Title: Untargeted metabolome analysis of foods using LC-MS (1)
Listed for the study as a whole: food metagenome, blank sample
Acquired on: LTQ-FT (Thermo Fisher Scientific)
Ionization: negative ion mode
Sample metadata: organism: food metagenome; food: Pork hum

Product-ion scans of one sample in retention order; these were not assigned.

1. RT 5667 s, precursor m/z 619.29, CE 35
{m=222.95 i=4 | m=241.00 i=28 | m=241.93 i=2 | m=259.34 i=11 | m=284.98 i=1 | m=303.30 i=100 | m=304.25 i=18 | m=315.13 i=45 | m=316.16 i=3 | m=333.18 i=3 | m=439.29 i=57 | m=440.29 i=11 | m=457.36 i=2 | m=584.10 i=2}

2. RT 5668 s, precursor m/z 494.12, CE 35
{m=204.90 i=2 | m=255.41 i=2 | m=267.75 i=3 | m=268.55 i=2 | m=426.25 i=1 | m=436.29 i=2 | m=455.41 i=17 | m=456.27 i=100 | m=457.42 i=38 | m=458.19 i=56 | m=475.43 i=3 | m=476.24 i=2 | m=477.35 i=3 | m=479.24 i=3}

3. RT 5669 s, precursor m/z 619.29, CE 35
{m=205.21 i=2 | m=222.88 i=3 | m=241.10 i=28 | m=259.31 i=11 | m=303.37 i=100 | m=315.13 i=45 | m=333.20 i=2 | m=334.26 i=1 | m=439.31 i=41 | m=457.28 i=2 | m=574.22 i=1 | m=600.31 i=1 | m=601.65 i=1}

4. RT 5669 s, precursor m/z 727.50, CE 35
{m=277.32 i=8 | m=295.29 i=64 | m=311.30 i=16 | m=329.33 i=16 | m=368.93 i=9 | m=403.29 i=9 | m=447.30 i=8 | m=589.44 i=15 | m=607.57 i=11 | m=679.96 i=14 | m=681.08 i=100 | m=683.00 i=8 | m=691.49 i=6 | m=708.78 i=7}

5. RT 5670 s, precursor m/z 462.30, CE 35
{m=140.00 i=6 | m=152.96 i=3 | m=196.00 i=100 | m=197.01 i=7 | m=265.30 i=24 | m=266.32 i=7 | m=401.31 i=79 | m=402.43 i=23 | m=419.36 i=3 | m=420.30 i=1 | m=445.25 i=2 | m=447.46 i=2}

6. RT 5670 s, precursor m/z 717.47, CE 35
{m=388.38 i=27 | m=419.22 i=32 | m=420.70 i=16 | m=505.59 i=19 | m=589.47 i=20 | m=627.24 i=17 | m=644.77 i=16 | m=656.36 i=16 | m=657.35 i=39 | m=670.98 i=14 | m=679.67 i=68 | m=680.56 i=100 | m=681.41 i=51 | m=682.48 i=69}

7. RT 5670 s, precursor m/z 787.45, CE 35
{m=279.22 i=2 | m=327.33 i=1 | m=441.18 i=5 | m=454.24 i=9 | m=455.33 i=11 | m=456.30 i=100 | m=457.33 i=27 | m=748.53 i=6 | m=749.56 i=6 | m=750.60 i=8 | m=751.60 i=8}

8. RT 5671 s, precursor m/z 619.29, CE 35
{m=205.19 i=2 | m=222.99 i=4 | m=241.06 i=22 | m=259.36 i=11 | m=285.26 i=2 | m=303.30 i=100 | m=315.08 i=45 | m=439.32 i=42 | m=457.38 i=1 | m=573.31 i=3 | m=575.53 i=2 | m=582.36 i=1 | m=583.38 i=2 | m=600.88 i=2}

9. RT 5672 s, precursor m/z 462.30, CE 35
{m=140.03 i=7 | m=153.03 i=2 | m=196.08 i=100 | m=197.11 i=8 | m=265.30 i=22 | m=266.28 i=6 | m=401.33 i=77 | m=402.40 i=29 | m=419.38 i=2 | m=427.20 i=1 | m=445.47 i=2 | m=446.36 i=1 | m=447.34 i=4}

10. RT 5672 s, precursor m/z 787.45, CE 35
{m=279.32 i=2 | m=295.39 i=1 | m=311.17 i=2 | m=327.35 i=1 | m=441.37 i=4 | m=454.26 i=8 | m=455.34 i=20 | m=456.26 i=100 | m=457.19 i=33 | m=748.56 i=5 | m=749.60 i=6 | m=750.61 i=5 | m=751.53 i=6 | m=769.57 i=1}

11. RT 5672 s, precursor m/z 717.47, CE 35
{m=295.22 i=47 | m=383.47 i=57 | m=403.72 i=37 | m=626.76 i=52 | m=663.57 i=46 | m=670.99 i=70 | m=672.82 i=100 | m=680.34 i=92 | m=681.91 i=55 | m=693.92 i=56 | m=698.95 i=65 | m=699.61 i=34 | m=700.48 i=38 | m=715.45 i=44}

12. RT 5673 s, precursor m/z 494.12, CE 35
{m=405.24 i=1 | m=436.38 i=1 | m=448.61 i=2 | m=449.30 i=1 | m=455.48 i=31 | m=456.28 i=100 | m=457.26 i=53 | m=458.21 i=70 | m=475.38 i=3 | m=476.42 i=2 | m=477.31 i=2 | m=479.18 i=4}

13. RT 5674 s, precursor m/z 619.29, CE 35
{m=205.20 i=1 | m=223.03 i=4 | m=241.07 i=23 | m=259.29 i=17 | m=303.32 i=100 | m=315.17 i=38 | m=333.28 i=2 | m=439.33 i=57 | m=457.29 i=3 | m=529.77 i=1 | m=573.13 i=2 | m=600.21 i=2 | m=601.23 i=2}

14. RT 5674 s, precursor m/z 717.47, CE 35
{m=281.47 i=44 | m=295.20 i=51 | m=567.20 i=46 | m=595.20 i=67 | m=649.41 i=38 | m=670.67 i=51 | m=671.29 i=69 | m=673.19 i=49 | m=678.63 i=100 | m=680.49 i=38 | m=681.20 i=85 | m=682.72 i=83 | m=689.28 i=48 | m=698.46 i=80}

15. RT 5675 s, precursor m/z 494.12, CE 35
{m=255.19 i=2 | m=268.27 i=1 | m=436.40 i=1 | m=448.25 i=2 | m=449.34 i=1 | m=455.26 i=19 | m=456.23 i=100 | m=457.19 i=33 | m=458.20 i=69 | m=475.67 i=2 | m=476.35 i=3 | m=477.28 i=1 | m=479.28 i=4}

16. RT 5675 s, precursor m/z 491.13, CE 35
{m=452.27 i=2 | m=454.24 i=100 | m=455.22 i=49 | m=456.29 i=4}

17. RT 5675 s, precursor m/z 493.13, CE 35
{m=202.85 i=1 | m=267.41 i=4 | m=268.36 i=2 | m=447.44 i=1 | m=454.25 i=45 | m=455.23 i=32 | m=456.18 i=100 | m=457.23 i=79 | m=458.05 i=3 | m=474.93 i=2 | m=477.30 i=1}

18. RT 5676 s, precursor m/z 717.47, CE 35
{m=295.30 i=34 | m=297.04 i=13 | m=329.35 i=9 | m=387.25 i=8 | m=486.10 i=9 | m=520.27 i=10 | m=589.44 i=12 | m=620.65 i=13 | m=645.48 i=9 | m=672.29 i=34 | m=681.64 i=19 | m=682.37 i=100 | m=682.99 i=16 | m=700.25 i=26}

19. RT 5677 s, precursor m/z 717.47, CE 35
{m=387.16 i=8 | m=529.11 i=9 | m=658.02 i=6 | m=672.48 i=9 | m=673.34 i=18 | m=674.62 i=7 | m=675.38 i=7 | m=680.44 i=12 | m=682.53 i=100 | m=683.62 i=32 | m=684.34 i=7 | m=692.54 i=6 | m=700.62 i=9 | m=701.46 i=8}

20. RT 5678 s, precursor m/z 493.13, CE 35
{m=267.35 i=3 | m=454.26 i=45 | m=455.26 i=22 | m=456.27 i=100 | m=457.29 i=44}

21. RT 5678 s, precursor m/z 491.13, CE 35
{m=452.27 i=2 | m=454.21 i=100 | m=455.19 i=41 | m=456.23 i=1}

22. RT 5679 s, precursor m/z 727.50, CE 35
{m=277.41 i=8 | m=279.36 i=17 | m=295.24 i=33 | m=296.27 i=11 | m=329.27 i=10 | m=369.06 i=15 | m=431.28 i=9 | m=433.09 i=7 | m=447.51 i=10 | m=590.60 i=7 | m=645.38 i=8 | m=681.22 i=98 | m=682.46 i=100 | m=710.46 i=14}

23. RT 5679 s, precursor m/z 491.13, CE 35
{m=452.27 i=2 | m=454.20 i=100 | m=455.22 i=58 | m=456.12 i=3}

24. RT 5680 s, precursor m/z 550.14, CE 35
{m=201.86 i=13 | m=219.87 i=71 | m=307.04 i=2 | m=353.44 i=1 | m=453.68 i=5 | m=454.32 i=100 | m=494.71 i=3 | m=505.06 i=1 | m=512.52 i=3 | m=513.66 i=9 | m=514.41 i=26 | m=531.21 i=4 | m=532.13 i=5 | m=535.46 i=2}

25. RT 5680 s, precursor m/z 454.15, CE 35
{m=200.88 i=100 | m=201.85 i=2 | m=215.88 i=6 | m=218.89 i=2 | m=242.96 i=2 | m=257.06 i=2 | m=382.90 i=3 | m=407.33 i=21 | m=408.43 i=10 | m=417.37 i=2 | m=418.19 i=4 | m=419.39 i=11 | m=435.18 i=4 | m=439.35 i=19}

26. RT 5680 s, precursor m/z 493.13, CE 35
{m=267.37 i=5 | m=454.22 i=50 | m=455.27 i=23 | m=456.21 i=100 | m=457.26 i=50 | m=458.37 i=1 | m=475.54 i=1}

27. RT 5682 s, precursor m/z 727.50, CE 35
{m=279.26 i=18 | m=280.48 i=6 | m=295.35 i=54 | m=296.39 i=10 | m=311.34 i=10 | m=329.46 i=7 | m=369.05 i=17 | m=431.47 i=10 | m=447.40 i=8 | m=589.58 i=19 | m=590.43 i=8 | m=607.51 i=13 | m=681.10 i=100 | m=682.27 i=59}

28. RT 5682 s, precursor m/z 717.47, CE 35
{m=295.30 i=76 | m=327.36 i=21 | m=329.41 i=39 | m=462.48 i=23 | m=465.23 i=19 | m=516.00 i=38 | m=637.73 i=19 | m=658.40 i=36 | m=673.59 i=20 | m=675.23 i=33 | m=680.32 i=20 | m=682.50 i=100 | m=699.74 i=60 | m=701.61 i=21}

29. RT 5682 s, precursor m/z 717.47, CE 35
{m=291.36 i=31 | m=295.40 i=72 | m=296.17 i=44 | m=311.39 i=36 | m=329.36 i=51 | m=549.15 i=30 | m=640.00 i=40 | m=646.38 i=33 | m=662.37 i=31 | m=673.47 i=100 | m=680.49 i=39 | m=682.39 i=73 | m=683.39 i=75 | m=701.45 i=91}

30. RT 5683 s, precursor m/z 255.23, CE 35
{m=169.06 i=2 | m=183.93 i=4 | m=198.66 i=3 | m=211.23 i=100 | m=216.92 i=8 | m=219.01 i=8 | m=223.11 i=4 | m=225.29 i=8 | m=226.32 i=4 | m=226.99 i=5 | m=237.23 i=78 | m=239.19 i=15 | m=240.95 i=4 | m=255.22 i=7}
